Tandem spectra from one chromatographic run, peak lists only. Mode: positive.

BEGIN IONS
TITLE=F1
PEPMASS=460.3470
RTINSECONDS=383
133.089 10
177.116 7
195.121 27
221.145 8
315.175 6
351.425 6
363.309 100
364.314 19
365.312 9
380.337 12
END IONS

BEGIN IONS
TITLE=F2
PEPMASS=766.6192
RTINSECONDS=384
127.075 47
147.082 52
178.136 52
209.150 63
288.189 42
368.222 42
481.211 57
541.319 47
749.509 100
750.502 45
END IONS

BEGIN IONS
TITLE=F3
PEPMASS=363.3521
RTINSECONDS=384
104.848 23
105.034 43
133.085 30
151.096 36
163.077 100
164.077 77
195.120 31
243.099 35
274.177 25
308.371 25
END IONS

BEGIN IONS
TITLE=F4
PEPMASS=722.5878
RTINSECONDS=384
121.087 33
129.082 30
133.087 73
365.136 100
379.151 78
380.156 75
481.216 28
534.213 27
705.484 70
706.481 53
END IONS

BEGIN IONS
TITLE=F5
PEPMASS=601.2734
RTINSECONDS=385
105.033 24
133.084 24
233.078 21
261.108 25
262.115 25
271.258 21
365.135 100
366.136 31
503.313 21
593.921 21
END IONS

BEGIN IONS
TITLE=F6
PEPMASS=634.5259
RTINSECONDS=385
221.135 21
225.160 22
230.145 21
337.107 100
338.109 24
365.135 27
617.427 92
618.434 49
631.379 35
631.432 22
END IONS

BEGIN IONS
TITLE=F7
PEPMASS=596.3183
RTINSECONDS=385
105.033 38
149.060 95
150.063 20
163.074 100
164.078 15
177.117 16
193.086 53
194.088 18
341.102 54
342.104 20
END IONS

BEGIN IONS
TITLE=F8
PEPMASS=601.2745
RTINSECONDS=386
149.058 9
163.077 10
177.114 13
221.132 18
261.113 14
365.135 100
366.143 20
593.916 20
594.416 18
594.923 11
END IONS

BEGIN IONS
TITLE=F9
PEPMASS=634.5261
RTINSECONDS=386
119.088 36
133.087 25
177.109 30
247.203 26
337.104 31
491.280 28
617.426 100
618.428 44
619.427 25
631.427 26
END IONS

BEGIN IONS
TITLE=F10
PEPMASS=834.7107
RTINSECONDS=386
111.125 23
117.092 28
144.107 22
160.120 22
501.740 23
804.004 26
815.583 23
817.575 30
818.592 36
832.599 100
END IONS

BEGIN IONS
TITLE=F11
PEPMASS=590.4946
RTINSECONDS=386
122.071 17
133.087 22
247.201 15
265.169 21
335.248 18
447.261 22
448.258 16
573.400 100
574.405 34
575.414 15
END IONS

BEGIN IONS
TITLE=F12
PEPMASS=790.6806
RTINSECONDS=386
111.114 19
127.151 18
161.060 20
177.115 32
278.879 22
299.904 19
326.220 21
449.284 19
773.573 57
788.570 100
END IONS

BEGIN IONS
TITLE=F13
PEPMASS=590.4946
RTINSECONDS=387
123.079 15
133.086 17
147.079 16
235.133 17
291.229 26
349.237 15
447.255 18
560.857 16
573.398 100
574.405 30
END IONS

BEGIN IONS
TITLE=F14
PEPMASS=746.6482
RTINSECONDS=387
177.110 81
223.159 28
290.340 29
353.225 34
465.163 47
500.747 28
729.532 58
730.541 30
744.448 28
744.547 100
END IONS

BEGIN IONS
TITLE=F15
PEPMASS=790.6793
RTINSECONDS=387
129.073 19
205.149 19
221.135 34
527.155 16
536.224 16
620.924 19
630.329 17
773.563 30
774.549 23
788.569 100
END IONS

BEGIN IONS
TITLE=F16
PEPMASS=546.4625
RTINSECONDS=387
133.084 15
147.080 22
177.113 20
337.103 29
338.104 19
403.232 24
404.243 13
529.375 100
530.377 60
538.330 14
END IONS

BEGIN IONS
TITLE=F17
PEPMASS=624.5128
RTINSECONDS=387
102.065 19
117.090 21
219.176 19
245.148 19
337.107 34
615.935 34
620.711 21
620.902 31
621.426 22
622.380 100
END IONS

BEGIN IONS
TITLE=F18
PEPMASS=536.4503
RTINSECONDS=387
177.115 54
232.129 56
261.119 44
318.200 37
436.777 57
514.811 41
527.874 74
528.375 100
530.351 78
534.342 58
END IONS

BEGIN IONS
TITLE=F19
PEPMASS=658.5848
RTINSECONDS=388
112.085 19
131.071 21
177.107 24
271.258 26
375.186 20
602.713 19
639.459 24
641.490 92
642.489 31
656.493 100
END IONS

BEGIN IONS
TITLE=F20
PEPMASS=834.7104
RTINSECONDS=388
122.067 38
282.139 35
315.284 65
531.238 35
548.769 39
552.932 35
633.623 38
657.803 36
817.579 55
832.596 100
END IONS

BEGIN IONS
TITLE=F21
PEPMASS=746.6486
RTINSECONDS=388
133.084 29
149.102 21
162.108 20
177.114 33
271.256 29
403.286 20
603.402 21
729.530 35
730.528 24
744.549 100
END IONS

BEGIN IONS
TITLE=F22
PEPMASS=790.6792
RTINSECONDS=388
118.097 26
133.086 19
177.114 25
221.139 29
423.236 19
475.313 22
601.303 24
773.559 24
774.564 35
788.570 100
END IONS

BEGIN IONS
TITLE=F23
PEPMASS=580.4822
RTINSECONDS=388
105.033 31
133.086 26
149.059 48
163.074 100
193.088 27
221.117 22
341.101 63
571.907 39
574.375 27
578.356 24
END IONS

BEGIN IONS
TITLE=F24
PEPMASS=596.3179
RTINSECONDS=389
105.033 56
149.060 63
150.062 10
163.076 100
164.077 16
177.114 10
193.086 40
221.116 30
341.101 37
342.110 19
END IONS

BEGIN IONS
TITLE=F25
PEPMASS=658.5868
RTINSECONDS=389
133.084 27
177.111 28
310.197 34
316.288 27
365.131 83
459.283 51
639.462 46
641.477 85
642.476 63
656.494 100
END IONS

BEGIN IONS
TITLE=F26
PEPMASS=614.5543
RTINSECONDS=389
133.085 25
265.168 21
271.261 21
319.229 16
338.115 18
415.251 35
595.435 20
597.460 100
598.459 25
612.471 57
END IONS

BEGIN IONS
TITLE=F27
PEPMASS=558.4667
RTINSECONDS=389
133.084 16
177.110 18
261.106 34
549.888 100
550.390 19
550.891 19
553.362 14
554.880 21
556.357 52
556.858 17
END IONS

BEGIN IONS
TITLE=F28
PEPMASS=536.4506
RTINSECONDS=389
133.086 30
177.112 22
527.877 100
528.378 68
528.880 26
530.353 47
530.856 40
534.339 54
534.761 16
534.838 58
END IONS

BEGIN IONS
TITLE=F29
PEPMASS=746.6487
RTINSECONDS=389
111.117 18
133.083 31
221.140 24
283.179 18
313.275 22
442.901 19
629.301 18
729.538 100
737.055 18
744.543 51
END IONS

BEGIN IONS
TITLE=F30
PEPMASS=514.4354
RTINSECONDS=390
177.111 17
254.142 19
414.763 25
505.862 100
506.362 79
506.862 24
508.344 67
508.843 41
512.322 37
512.824 20
END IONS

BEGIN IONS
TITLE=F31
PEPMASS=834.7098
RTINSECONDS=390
127.149 43
177.111 40
309.186 37
401.997 40
493.579 43
773.560 54
815.569 51
817.592 100
818.588 60
832.590 87
END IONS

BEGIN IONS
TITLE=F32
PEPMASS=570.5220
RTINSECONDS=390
177.111 35
337.102 28
371.224 66
377.328 28
551.409 61
553.429 100
554.428 34
555.436 31
568.442 51
568.861 29
END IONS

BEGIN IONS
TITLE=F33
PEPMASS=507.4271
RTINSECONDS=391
342.768 23
406.745 31
414.754 46
417.247 36
497.860 23
498.853 70
499.359 34
499.854 26
501.328 37
505.863 100
END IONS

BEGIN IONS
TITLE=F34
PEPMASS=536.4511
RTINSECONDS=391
133.087 17
337.103 29
436.775 21
468.321 13
527.875 100
528.375 56
528.875 16
529.879 16
530.354 40
530.852 18
END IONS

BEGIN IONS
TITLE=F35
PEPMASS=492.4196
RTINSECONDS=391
133.085 18
384.234 15
395.228 17
483.850 100
484.352 68
484.849 20
486.324 59
486.837 30
487.324 19
490.312 32
END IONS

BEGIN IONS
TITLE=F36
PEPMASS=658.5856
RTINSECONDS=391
113.133 19
117.092 22
133.085 26
177.113 32
221.140 29
309.192 19
641.482 100
642.493 41
656.491 85
656.931 23
END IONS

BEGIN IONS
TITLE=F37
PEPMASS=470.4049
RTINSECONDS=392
362.218 8
373.207 9
451.361 22
461.836 100
462.336 31
462.842 14
464.317 27
464.817 12
468.297 13
468.800 9
END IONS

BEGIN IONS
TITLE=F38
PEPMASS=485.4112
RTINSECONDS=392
133.087 32
221.133 23
384.236 34
392.754 27
395.224 23
465.379 22
479.316 23
482.405 65
483.406 44
483.849 100
END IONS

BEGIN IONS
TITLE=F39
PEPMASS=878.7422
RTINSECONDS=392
133.086 56
175.096 21
177.113 26
221.137 26
265.161 18
315.288 21
861.616 100
862.625 36
863.628 33
876.631 22
END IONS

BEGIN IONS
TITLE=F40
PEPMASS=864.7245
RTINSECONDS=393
133.085 60
177.111 44
221.144 55
309.195 78
315.280 56
513.585 41
847.593 88
848.612 64
861.616 100
862.619 69
END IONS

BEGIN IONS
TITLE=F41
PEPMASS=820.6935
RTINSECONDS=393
133.085 44
177.113 40
221.137 24
265.170 20
353.217 21
635.385 25
803.575 100
804.580 28
817.589 54
818.592 40
END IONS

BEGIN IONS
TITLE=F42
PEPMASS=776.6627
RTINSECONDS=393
117.089 27
133.086 32
177.112 31
265.164 32
301.273 20
309.186 18
759.539 100
760.552 25
773.562 47
774.563 63
END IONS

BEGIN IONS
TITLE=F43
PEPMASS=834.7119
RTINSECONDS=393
133.085 15
175.111 12
205.143 14
315.296 17
359.326 11
576.508 12
783.556 12
817.588 100
818.595 31
819.580 28
END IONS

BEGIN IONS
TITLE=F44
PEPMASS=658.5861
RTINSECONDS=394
133.087 32
177.112 34
221.138 18
265.160 19
459.280 17
626.387 14
641.483 100
642.488 55
643.494 27
656.493 31
END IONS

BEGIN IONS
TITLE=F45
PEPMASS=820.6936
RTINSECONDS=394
117.090 31
133.084 56
157.100 27
161.118 44
551.072 28
752.524 29
803.579 90
804.577 37
817.591 78
818.596 100
END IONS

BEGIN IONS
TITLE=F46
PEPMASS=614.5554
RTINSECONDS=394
133.086 27
177.113 17
183.206 7
233.072 11
415.255 13
499.353 7
582.350 7
597.458 100
598.457 43
599.463 16
END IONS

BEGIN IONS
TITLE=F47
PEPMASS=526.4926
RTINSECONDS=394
133.086 31
177.113 30
221.137 34
243.148 26
309.191 13
315.292 14
327.199 37
509.405 100
510.409 26
524.417 20
END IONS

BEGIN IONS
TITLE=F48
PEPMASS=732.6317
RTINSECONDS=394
133.086 69
177.111 39
221.139 37
257.246 36
265.164 35
301.275 27
715.518 100
716.523 47
729.535 58
730.540 49
END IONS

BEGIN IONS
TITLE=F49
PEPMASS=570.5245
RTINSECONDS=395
133.086 16
177.112 17
265.165 11
309.192 11
371.228 28
472.286 10
553.431 100
554.432 27
555.444 11
568.443 10
END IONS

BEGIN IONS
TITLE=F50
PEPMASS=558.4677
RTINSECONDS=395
117.087 11
133.088 30
188.105 12
289.158 12
549.888 100
550.389 61
550.887 14
551.390 19
552.372 25
552.867 17
END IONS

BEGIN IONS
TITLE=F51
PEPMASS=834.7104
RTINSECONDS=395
133.086 53
177.112 42
178.120 32
183.212 35
309.180 28
315.293 31
441.269 34
817.589 100
818.584 79
832.591 41
END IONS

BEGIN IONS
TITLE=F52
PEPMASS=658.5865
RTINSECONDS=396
133.086 14
177.111 13
221.136 13
309.190 10
315.285 17
459.278 22
561.396 36
641.483 100
642.484 42
643.500 13
END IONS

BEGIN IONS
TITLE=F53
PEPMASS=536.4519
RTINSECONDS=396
133.086 29
177.110 12
377.210 14
436.773 18
527.875 100
528.378 47
528.877 32
530.354 49
530.853 16
531.353 16
END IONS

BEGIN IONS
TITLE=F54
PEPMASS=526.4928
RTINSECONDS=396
133.086 43
177.112 32
199.124 14
221.137 21
265.165 16
315.289 13
327.198 40
509.403 100
510.408 31
511.409 10
END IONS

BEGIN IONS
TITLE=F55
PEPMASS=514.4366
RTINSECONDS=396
133.086 28
177.112 14
406.247 8
414.758 12
417.237 18
505.862 100
506.364 59
506.866 25
508.344 35
508.840 15
END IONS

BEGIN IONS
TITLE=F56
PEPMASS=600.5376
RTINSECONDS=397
133.038 40
177.049 41
221.059 15
257.156 15
365.007 11
415.105 19
583.235 100
584.239 38
585.246 14
598.241 12
END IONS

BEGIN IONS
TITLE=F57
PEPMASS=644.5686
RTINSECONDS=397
133.038 69
177.048 27
221.064 23
301.164 26
309.079 36
459.120 42
627.244 100
628.248 50
641.264 38
642.260 28
END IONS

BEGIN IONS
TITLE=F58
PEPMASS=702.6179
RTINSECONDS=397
133.036 18
177.048 15
271.163 10
315.179 16
353.089 16
365.006 16
605.206 33
606.214 11
685.265 100
686.267 19
END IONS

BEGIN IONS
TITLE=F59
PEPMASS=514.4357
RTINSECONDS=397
133.039 34
406.106 15
495.211 25
505.684 100
506.185 82
506.684 32
507.183 15
508.157 36
508.658 23
512.232 49
END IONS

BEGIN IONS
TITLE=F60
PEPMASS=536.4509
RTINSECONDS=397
133.039 26
177.053 31
371.098 19
527.686 100
528.192 54
528.694 19
530.165 44
530.664 22
531.167 18
533.198 25
END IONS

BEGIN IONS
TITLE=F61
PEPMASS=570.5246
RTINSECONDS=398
132.992 14
176.985 8
220.984 8
264.977 6
271.070 9
308.973 7
326.968 6
370.963 30
553.038 100
554.039 33
END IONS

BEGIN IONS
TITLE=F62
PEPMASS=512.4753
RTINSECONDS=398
132.991 24
176.986 16
220.981 13
257.065 13
264.977 8
301.059 13
326.969 17
405.957 6
495.038 100
496.040 29
END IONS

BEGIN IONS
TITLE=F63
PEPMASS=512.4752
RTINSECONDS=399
133.038 33
177.049 27
213.146 10
221.061 13
257.156 11
265.070 10
301.165 10
327.085 33
495.213 100
496.215 30
END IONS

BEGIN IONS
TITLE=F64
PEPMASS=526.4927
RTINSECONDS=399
133.039 10
177.049 11
221.059 12
239.064 5
315.176 6
327.085 35
328.088 9
509.223 100
510.226 26
511.229 6
END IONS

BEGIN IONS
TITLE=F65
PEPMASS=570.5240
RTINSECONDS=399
133.038 15
177.049 15
221.058 17
271.164 11
315.179 9
371.094 25
372.095 7
553.234 100
554.238 28
555.242 11
END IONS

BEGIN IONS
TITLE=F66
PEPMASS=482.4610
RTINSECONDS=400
133.038 22
177.050 15
199.056 7
271.166 7
283.075 44
284.078 8
315.175 8
465.213 100
466.216 28
467.220 6
END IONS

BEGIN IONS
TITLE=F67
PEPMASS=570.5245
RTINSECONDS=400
133.085 15
177.112 17
221.139 9
265.167 9
271.265 8
283.174 7
315.291 8
371.226 35
553.430 100
554.433 34
END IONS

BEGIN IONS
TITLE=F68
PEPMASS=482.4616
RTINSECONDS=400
133.086 31
155.098 7
177.114 18
221.137 10
271.258 7
283.176 50
284.180 12
450.288 6
465.379 100
466.383 18
END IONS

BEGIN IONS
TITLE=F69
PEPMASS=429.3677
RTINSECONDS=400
133.086 100
144.078 39
155.099 38
166.088 24
177.113 48
188.104 27
318.196 40
319.197 23
329.186 32
329.685 39
END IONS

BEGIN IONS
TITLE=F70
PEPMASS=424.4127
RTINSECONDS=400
113.134 7
133.086 34
177.112 35
239.149 58
240.149 19
257.248 11
301.270 8
318.193 12
407.336 100
408.343 36
END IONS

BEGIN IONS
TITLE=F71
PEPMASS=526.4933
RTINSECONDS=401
133.086 27
177.112 17
183.211 7
221.139 13
315.288 7
327.201 51
328.204 8
509.404 100
510.407 32
511.408 9
END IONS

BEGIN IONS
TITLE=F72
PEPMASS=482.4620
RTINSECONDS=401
133.086 17
177.114 18
183.210 8
221.137 8
271.264 7
283.174 64
284.179 10
465.378 100
466.381 31
467.380 11
END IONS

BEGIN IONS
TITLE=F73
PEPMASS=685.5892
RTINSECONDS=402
133.087 87
177.113 100
183.210 29
221.137 61
265.166 37
271.262 40
309.189 42
315.291 38
353.211 50
503.307 69
END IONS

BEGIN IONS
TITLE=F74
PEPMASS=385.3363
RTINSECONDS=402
113.135 35
124.078 62
127.003 34
133.084 100
144.078 38
145.015 57
155.112 34
177.110 57
189.042 62
275.175 38
END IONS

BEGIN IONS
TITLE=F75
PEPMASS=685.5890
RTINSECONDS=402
133.086 82
177.112 100
183.212 25
221.137 42
227.236 15
265.164 31
271.262 38
309.193 27
315.287 30
503.304 52
END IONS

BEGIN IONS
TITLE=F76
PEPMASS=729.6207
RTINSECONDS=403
133.086 83
175.098 35
177.113 100
221.135 52
265.167 43
266.163 28
271.261 30
315.291 59
353.217 43
547.333 77
END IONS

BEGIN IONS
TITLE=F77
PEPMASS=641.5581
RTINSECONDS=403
133.086 60
177.112 37
183.208 19
221.136 26
271.262 38
309.194 24
315.288 43
325.197 78
337.105 100
459.280 49
END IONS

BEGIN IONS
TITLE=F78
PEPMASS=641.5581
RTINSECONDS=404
133.085 43
177.113 40
221.139 46
271.261 24
315.289 34
325.198 100
326.201 21
337.104 79
338.107 27
459.279 36
END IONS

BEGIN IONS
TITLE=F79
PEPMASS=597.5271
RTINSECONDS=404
133.086 92
177.112 52
183.210 23
221.138 45
227.238 23
265.164 19
271.263 34
315.287 28
415.254 100
416.262 29
END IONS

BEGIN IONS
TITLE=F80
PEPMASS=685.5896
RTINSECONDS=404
133.085 100
175.097 27
177.112 62
183.208 42
221.138 41
271.263 31
311.215 25
315.290 47
503.304 90
682.442 25
END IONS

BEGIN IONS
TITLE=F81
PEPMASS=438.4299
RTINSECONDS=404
133.086 26
177.110 15
221.138 8
239.148 76
240.152 7
340.209 6
377.323 7
421.351 100
422.355 28
423.356 7
END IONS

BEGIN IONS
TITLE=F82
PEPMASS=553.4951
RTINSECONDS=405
133.086 59
177.113 41
183.210 14
221.139 23
265.165 22
271.261 13
315.287 22
327.202 13
371.227 100
372.231 28
END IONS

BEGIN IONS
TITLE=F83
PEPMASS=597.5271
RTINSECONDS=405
133.086 88
177.112 66
183.211 32
221.140 39
227.236 18
271.262 24
283.174 17
315.291 28
353.219 19
415.252 100
END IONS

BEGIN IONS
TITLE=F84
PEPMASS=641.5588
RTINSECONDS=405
133.086 100
177.112 99
221.136 43
265.170 36
271.261 37
325.199 86
326.203 35
337.106 81
459.278 80
460.287 35
END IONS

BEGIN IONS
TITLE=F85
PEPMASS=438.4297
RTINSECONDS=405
133.086 27
155.100 6
177.113 11
195.122 8
239.149 100
240.153 11
243.149 9
340.206 8
421.353 69
422.355 17
END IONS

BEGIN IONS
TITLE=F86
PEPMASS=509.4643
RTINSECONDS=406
133.086 79
177.112 45
183.211 16
221.138 16
239.148 19
271.264 14
283.176 13
315.288 14
327.202 100
328.203 14
END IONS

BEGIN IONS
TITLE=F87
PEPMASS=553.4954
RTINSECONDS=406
133.086 60
177.112 53
183.209 34
221.137 18
265.163 28
271.262 28
283.177 20
315.290 27
371.227 100
372.232 26
END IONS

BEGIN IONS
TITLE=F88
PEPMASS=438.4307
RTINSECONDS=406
133.085 18
177.113 12
195.123 7
221.139 10
239.149 100
240.153 15
340.211 5
421.351 59
422.354 23
423.358 5
END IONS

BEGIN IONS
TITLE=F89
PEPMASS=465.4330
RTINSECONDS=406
133.086 51
134.089 7
135.102 7
177.111 56
183.207 12
221.136 7
227.049 7
239.148 11
271.258 13
283.175 100
END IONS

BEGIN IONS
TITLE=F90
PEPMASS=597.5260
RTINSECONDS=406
133.087 100
177.111 87
183.209 38
221.139 42
227.240 18
271.263 37
315.291 37
327.201 49
353.216 23
415.253 94
END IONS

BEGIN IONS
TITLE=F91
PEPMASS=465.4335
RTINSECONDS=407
133.087 54
134.091 6
177.113 24
183.211 9
221.138 6
239.147 7
271.259 6
283.174 100
284.177 14
315.292 8
END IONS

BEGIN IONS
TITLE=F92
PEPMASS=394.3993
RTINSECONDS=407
127.145 6
133.086 18
151.096 5
177.112 14
195.122 100
196.126 13
221.138 4
377.325 56
378.330 20
379.332 3
END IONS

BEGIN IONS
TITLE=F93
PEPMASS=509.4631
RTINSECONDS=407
113.132 11
133.085 74
177.112 47
183.211 20
221.139 25
239.147 19
265.163 9
315.290 18
327.201 100
328.205 29
END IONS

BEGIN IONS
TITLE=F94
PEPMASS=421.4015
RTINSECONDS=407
127.145 8
133.086 47
134.093 6
151.095 8
177.112 17
183.212 7
195.123 14
239.148 100
240.150 18
271.263 5
END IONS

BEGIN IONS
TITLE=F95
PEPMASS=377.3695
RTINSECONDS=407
107.070 11
127.147 12
133.086 35
151.098 12
167.088 6
195.124 100
196.127 14
222.171 7
253.040 6
332.273 7
END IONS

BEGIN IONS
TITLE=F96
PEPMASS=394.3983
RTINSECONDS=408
127.147 3
133.086 16
151.095 4
177.112 9
183.210 2
195.123 100
196.125 8
377.325 68
378.331 15
379.333 3
END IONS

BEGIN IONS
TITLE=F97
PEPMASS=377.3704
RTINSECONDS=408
90.065 7
107.070 8
113.132 8
133.087 33
134.090 9
141.161 9
177.109 6
178.115 8
195.123 100
196.127 14
END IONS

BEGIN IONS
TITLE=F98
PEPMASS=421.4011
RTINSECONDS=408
133.087 31
151.097 17
177.110 17
183.215 10
239.150 100
240.148 14
259.154 8
273.098 9
294.130 10
315.281 10
END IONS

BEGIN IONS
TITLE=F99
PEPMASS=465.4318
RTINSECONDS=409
113.130 13
127.147 14
133.086 50
177.113 42
183.208 15
239.141 19
283.175 100
284.180 12
315.287 18
399.325 16
END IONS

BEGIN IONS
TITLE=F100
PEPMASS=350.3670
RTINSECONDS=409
89.064 3
107.072 6
121.100 3
133.087 10
151.096 100
152.101 8
179.951 3
333.196 3
333.300 32
334.302 10
END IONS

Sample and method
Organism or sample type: Homo sapiens
Instrument: maXis
Preparation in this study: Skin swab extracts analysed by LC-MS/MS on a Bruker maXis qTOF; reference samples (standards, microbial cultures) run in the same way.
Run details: material: skin swab
Data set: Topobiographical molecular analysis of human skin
